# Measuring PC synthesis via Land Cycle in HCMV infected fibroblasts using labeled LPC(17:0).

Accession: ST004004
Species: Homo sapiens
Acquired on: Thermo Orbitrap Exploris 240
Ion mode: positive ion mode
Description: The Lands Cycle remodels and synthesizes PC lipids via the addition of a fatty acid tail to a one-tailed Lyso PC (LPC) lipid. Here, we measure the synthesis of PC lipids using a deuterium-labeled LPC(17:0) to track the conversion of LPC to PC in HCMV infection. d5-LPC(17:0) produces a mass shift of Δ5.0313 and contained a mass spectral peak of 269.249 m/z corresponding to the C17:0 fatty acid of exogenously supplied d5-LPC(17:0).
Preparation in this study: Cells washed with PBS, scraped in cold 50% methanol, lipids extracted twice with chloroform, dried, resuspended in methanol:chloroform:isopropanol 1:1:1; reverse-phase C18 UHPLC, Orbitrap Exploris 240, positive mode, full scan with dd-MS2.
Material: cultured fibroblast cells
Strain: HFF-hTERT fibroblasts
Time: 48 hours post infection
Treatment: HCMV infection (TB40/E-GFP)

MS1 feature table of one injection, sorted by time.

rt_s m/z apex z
318 726.4909 7.9e4 -
318 533.2797 7.0e4 -
318 703.5381 6.9e4 1
318 391.3418 4.1e5 1
318 703.5073 9.1e4 2
319 681.4940 1.4e5 2
319 620.3919 1.0e5 1
319 714.4699 6.1e4 1
320 696.4805 4.3e5 1
320 664.4546 2.4e5 1
320 439.3203 1.2e5 1
320 408.3684 7.6e4 -
321 659.4811 1.6e5 2
321 466.3291 1.3e5 -
321 583.4679 7.9e4 -
322 570.3999 3.5e5 1
322 678.4699 3.4e5 1
322 575.3553 2.5e5 1
322 654.4936 1.6e5 1
322 674.4835 1.4e5 1
322 383.3130 8.7e4 -
322 420.3448 6.9e4 -
322 429.0887 6.5e4 -
322 487.4468 6.8e5 1
322 628.1944 2.4e5 1
322 637.4680 2.2e5 2
322 408.3084 1.6e5 1
322 473.4312 1.2e5 -
322 774.5356 1.0e5 -
322 445.3999 9.9e4 -
322 355.0698 8.8e4 -
322 430.3639 7.3e4 -
322 210.1852 6.5e4 -
323 615.4549 2.6e5 2
323 622.5150 7.6e4 1
323 327.2893 6.0e4 -
323 525.4626 6.0e4 -
325 593.4420 2.3e5 2
325 439.3393 1.9e5 1
325 690.4698 1.5e5 1
325 419.2368 1.1e5 1
325 417.3574 6.1e4 1
326 722.4960 3.0e5 1
326 398.3629 2.7e5 1
326 270.2790 1.8e5 -
326 328.3209 1.7e5 1
326 635.3299 9.7e4 1
326 702.4699 6.9e4 -
327 455.3342 3.1e5 1
327 571.4288 2.1e5 2
327 415.3417 1.2e5 1
327 450.3789 5.9e4 -
327 635.4887 5.9e4 2
327 597.4836 2.7e5 1
327 549.4159 1.5e5 2
327 788.5519 1.3e5 -
327 380.3522 7.5e4 -
328 888.6029 1.0e5 1
328 510.3918 7.7e4 1
328 296.2946 6.8e4 -
328 619.4655 5.9e4 -
329 283.2631 8.4e4 -
330 339.2868 5.9e5 1
330 487.4468 5.9e5 1
330 650.4389 5.3e5 1
330 265.2525 1.3e5 -
330 317.3049 1.3e5 -
330 417.3364 1.0e5 1
330 527.4027 9.8e4 2
330 664.5096 9.2e4 -
330 337.2711 8.6e4 1
331 476.4309 1.4e5 1
331 537.1917 1.3e5 1
331 530.4205 1.2e5 -
331 402.3942 8.6e4 1
331 309.2789 7.0e4 -
332 397.2923 3.0e5 1
332 315.2317 2.9e5 1
332 505.3895 8.5e4 -
332 992.7442 6.2e4 -
332 363.2503 2.3e5 1
332 1002.6711 1.2e5 1
332 567.5821 1.2e5 1
332 662.5000 8.7e4 1
333 442.3891 1.7e5 -
333 693.5301 8.3e4 2
333 709.5930 7.2e4 -
333 696.5166 6.6e4 -
333 341.2686 6.6e4 -
333 483.3764 6.5e4 -
334 306.2766 6.2e5 1
334 676.4541 4.1e5 1
334 400.3421 2.4e5 -
334 295.1943 1.6e5 -
334 422.3240 9.4e4 -
335 355.2519 1.8e5 -
335 363.1818 1.6e5 -
335 551.4347 1.2e5 -
335 641.4037 1.2e5 -
335 595.5042 1.1e5 -
335 313.2049 9.3e4 -
335 301.2113 8.4e4 -
335 499.1564 6.1e4 -
336 904.6911 6.9e4 -
336 365.3025 7.0e5 1
336 343.3205 2.6e5 -
336 446.3455 2.1e5 1
336 449.3408 2.0e5 -
336 423.3080 1.9e5 -
336 421.3095 1.7e5 -
336 424.3078 1.4e5 -
336 384.3156 1.3e5 -
336 213.1849 1.3e5 -
336 653.5023 1.2e5 -
336 552.4021 1.2e5 1
336 485.4358 1.1e5 -
336 431.1692 1.1e5 -
336 714.6223 9.5e4 -
336 502.4465 9.3e4 -
336 418.3526 8.9e4 -
336 495.3076 8.5e4 -
336 386.3437 8.3e4 -
336 617.4130 6.9e4 -
336 692.4854 6.9e4 -
336 528.4792 6.4e4 -
336 516.2933 6.3e4 -
336 722.5510 6.3e4 -
337 267.2681 7.4e5 1
337 429.2757 6.9e5 1
337 826.7286 6.5e5 1
337 401.3420 6.3e5 -
337 451.3008 5.9e5 1
337 376.3421 5.5e5 1
337 385.3121 5.1e5 1
337 425.3045 4.3e5 1
337 460.4359 4.3e5 1
337 406.2975 3.9e5 1
337 765.6007 3.9e5 1
337 486.4323 3.9e5 1
337 747.5906 3.0e5 1
337 450.3044 2.6e5 1
337 537.1915 2.2e5 1
337 416.3541 2.2e5 -
337 469.3113 2.2e5 -
337 443.2678 2.0e5 -
337 860.6655 1.9e5 -
337 825.7325 1.8e5 -
337 428.2795 1.8e5 -
337 741.6391 1.8e5 -
337 249.2576 1.6e5 -
337 664.5845 1.4e5 -
337 769.5722 1.4e5 -
337 798.7158 1.3e5 1
337 772.5909 1.3e5 -
337 774.5902 1.3e5 -
337 508.3760 1.2e5 -
337 517.2895 1.1e5 -
337 445.3490 1.0e5 -
337 693.6132 9.5e4 1
337 465.2497 9.0e4 -
337 494.3112 8.9e4 -
337 500.4479 8.8e4 -
337 367.3359 8.7e4 -
337 299.2943 6.7e4 -
337 430.2738 6.4e4 -
337 439.2559 6.1e4 -
338 771.5734 4.8e5 1
338 397.2715 3.9e5 1
338 444.3855 2.8e5 1
338 332.2922 2.2e5 -
338 767.6344 2.2e5 1
338 539.4779 1.9e5 -
338 449.2848 1.7e5 -
338 423.2679 1.3e5 -
338 429.3189 1.2e5 -
338 816.6391 1.0e5 -
338 473.2824 9.5e4 -
338 718.5009 9.2e4 -
338 468.3148 8.6e4 -
338 383.3309 8.6e4 -
338 511.2552 8.2e4 -
338 568.1911 8.0e4 -
338 464.2641 7.9e4 -
338 593.5976 7.8e4 -
338 472.2858 7.6e4 -
338 504.4428 6.9e4 -
338 700.2517 6.4e4 -
338 443.3904 6.2e4 -
338 210.1205 6.1e4 -
338 437.3236 6.0e4 -
339 483.3467 1.6e5 1
339 293.2837 1.6e5 -
339 296.2947 9.6e4 -
339 453.2246 9.2e4 -
339 311.2944 8.0e4 -
339 503.1074 7.7e4 -
339 441.3727 7.1e4 -
339 751.5716 6.6e4 -
340 419.3519 1.1e5 -
340 624.9224 1.0e5 -
341 702.2128 6.3e5 1
341 678.4697 2.2e5 -
341 458.4202 1.5e5 1
341 578.4177 1.0e5 1
341 630.4783 9.5e4 -
341 825.6765 2.8e5 1
341 681.4546 1.4e5 2
341 772.6134 1.3e5 -
341 677.5819 1.2e5 1
341 750.5270 1.1e5 1
341 1147.6698 7.8e4 -
341 363.1566 7.4e4 -
342 286.3013 2.1e5 -
342 314.3416 2.0e5 -
342 519.4883 1.9e5 1
342 324.3259 1.3e5 -
342 364.3186 9.2e4 -
343 402.3214 1.5e5 -
343 724.5117 1.3e5 -
343 788.5145 8.8e4 2
343 478.1778 7.3e4 -
344 394.3469 1.9e5 1
344 738.4889 1.3e5 2
344 728.5874 9.2e4 1
344 419.3729 8.6e4 -
344 439.3569 7.3e4 -
344 705.4889 6.5e4 -
345 423.3233 3.1e5 1
345 441.3550 2.9e5 1
345 883.7179 1.8e5 1
345 688.4620 8.0e4 -
345 845.5480 7.7e4 -
346 491.4570 1.8e5 1
346 795.5225 9.2e4 2
346 684.5615 7.7e4 -
346 240.2686 3.4e5 1
346 336.3260 2.6e5 -
347 625.5148 2.2e5 1
347 494.3605 1.1e5 1
347 1151.7043 8.0e4 -
348 325.3099 1.0e5 -
348 941.7604 8.4e4 1
348 674.5042 8.4e4 -
348 640.5353 6.8e4 -
349 417.2742 1.4e5 1
349 719.6290 6.1e4 -
350 732.5533 6.2e4 -
350 486.4516 7.6e4 -
351 1372.7950 7.3e4 -
351 596.5094 6.5e4 -
351 676.4905 6.5e4 -
352 298.3103 4.1e5 1
352 519.4882 3.6e5 1
352 553.4936 1.1e5 -
353 1169.7142 5.4e5 1
353 490.3890 4.5e5 1
353 429.2400 4.2e5 1
353 1191.6960 2.7e5 1
353 266.2841 1.8e5 1
353 261.1484 1.6e5 1
353 537.1915 1.5e5 -
353 436.3427 8.4e4 -
353 737.6244 6.8e4 -
353 784.5477 6.3e4 -
354 798.5867 4.6e5 1
354 464.3733 4.0e5 1
354 435.3216 3.5e5 1
354 722.5326 2.3e5 1
354 443.2897 1.0e5 -
354 402.3576 6.9e4 -
354 495.4881 6.1e4 -
354 440.3020 6.0e4 -
355 476.3944 2.2e5 1
355 393.2974 1.6e5 1
355 1373.8265 1.6e5 1
355 711.8757 1.4e5 2
355 420.3682 6.6e4 -
355 502.4617 6.5e4 -
355 288.9218 6.3e4 -
355 1356.8001 5.0e5 1
355 1378.7820 3.8e5 1
355 401.3413 3.3e5 1
355 700.8848 2.0e5 2
355 472.4358 1.9e5 1
355 425.3237 1.7e5 -
355 814.6028 1.0e5 1
355 383.3309 1.0e5 -
355 471.2140 9.4e4 -
355 259.1903 6.6e4 -
355 819.5584 6.5e4 -
355 423.3234 6.4e4 -
355 810.5266 6.1e4 -
356 367.3182 5.9e5 1
356 571.3966 4.4e5 1
356 533.5040 3.0e5 -
356 345.3362 2.9e5 -
356 566.4412 1.4e5 -
356 504.4621 1.2e5 -
356 550.4677 1.1e5 -
356 560.4881 9.0e4 -
356 465.3548 5.9e4 -
357 369.3515 1.8e5 -
357 700.5714 1.2e5 -
357 350.3417 1.1e5 -
357 795.6659 1.1e5 -
358 1197.6833 5.9e5 1
358 567.5093 3.8e5 1
358 599.3458 3.3e5 2
358 1179.7164 1.8e5 -
358 1191.6679 1.6e5 1
358 1201.6982 1.6e5 -
358 762.5640 1.4e5 1
358 642.2099 1.3e5 -
358 1219.7098 1.3e5 -
358 862.6235 8.8e4 -
358 682.5610 7.9e4 -
358 1225.7402 7.7e4 -
358 579.3493 7.6e4 2
358 760.6074 7.4e4 -
358 758.5321 7.3e4 -
358 377.1959 6.9e4 -
359 610.3369 1.1e5 2
359 221.1172 8.8e4 -
359 474.3788 7.6e4 -
359 747.5358 7.2e4 -
359 680.5219 6.1e4 -
360 889.4975 5.9e5 1
360 867.5157 2.3e5 1
360 996.6454 2.2e5 1
360 385.2737 1.8e5 -
360 967.6313 1.8e5 1
360 853.7076 1.7e5 1
360 962.6760 1.5e5 1
360 1019.6310 8.9e4 -
361 409.3287 1.7e5 -
361 369.3362 1.3e5 -
361 647.5116 1.0e5 -
361 761.2183 1.0e5 1
361 678.5061 9.0e4 1
361 387.3470 8.7e4 -
361 386.2724 6.9e4 -
362 489.3127 3.3e5 1
362 750.5995 2.6e5 1
362 587.5114 2.1e5 1
362 911.4792 2.0e5 1
362 323.2255 1.3e5 -
362 749.5511 1.2e5 -
362 391.2132 1.1e5 -
362 666.6501 1.0e5 -
362 746.5326 1.0e5 -
362 429.3723 9.5e4 -
362 841.4976 9.4e4 -
362 580.4335 7.4e4 -
362 469.2196 7.0e4 -
363 303.3045 4.8e5 1
363 878.7791 3.2e5 1
363 1156.7381 3.1e5 1
363 606.4491 2.5e5 1
363 697.6575 2.1e5 -
363 1178.7199 1.9e5 -
363 593.5976 1.9e5 1
363 621.6287 1.9e5 -
363 376.2976 1.8e5 -
363 836.5419 1.6e5 1
363 425.4464 1.5e5 -
363 911.7492 1.4e5 1
363 523.2992 1.3e5 -
363 459.2005 1.3e5 -
363 383.2833 1.3e5 -
363 282.2790 1.3e5 -
363 397.4152 1.2e5 -
363 329.2427 1.1e5 -
363 860.5421 1.1e5 1
363 296.2946 1.0e5 -
363 586.4523 8.7e4 -
363 254.2478 7.7e4 -
363 424.2175 7.6e4 -
363 268.2634 7.1e4 -
363 834.5223 6.9e4 -
363 704.5210 5.9e4 -
364 760.5477 1.6e5 1
364 492.4258 1.2e5 -
364 506.4414 1.1e5 -
364 900.7617 9.9e4 -
364 818.5900 9.7e4 -
364 796.5473 7.9e4 -
364 648.4055 6.3e4 -
364 628.5506 7.0e5 1
364 600.5195 5.5e5 1
364 886.5584 3.0e5 1
364 640.5506 2.5e5 1
364 541.4459 1.9e5 1
364 425.3388 1.6e5 1
364 385.3465 1.3e5 -
364 585.4834 1.2e5 1
364 953.7040 9.4e4 1
364 621.3862 8.1e4 -
364 552.1965 7.7e4 -
364 590.4332 7.2e4 -
364 367.3358 7.0e4 -
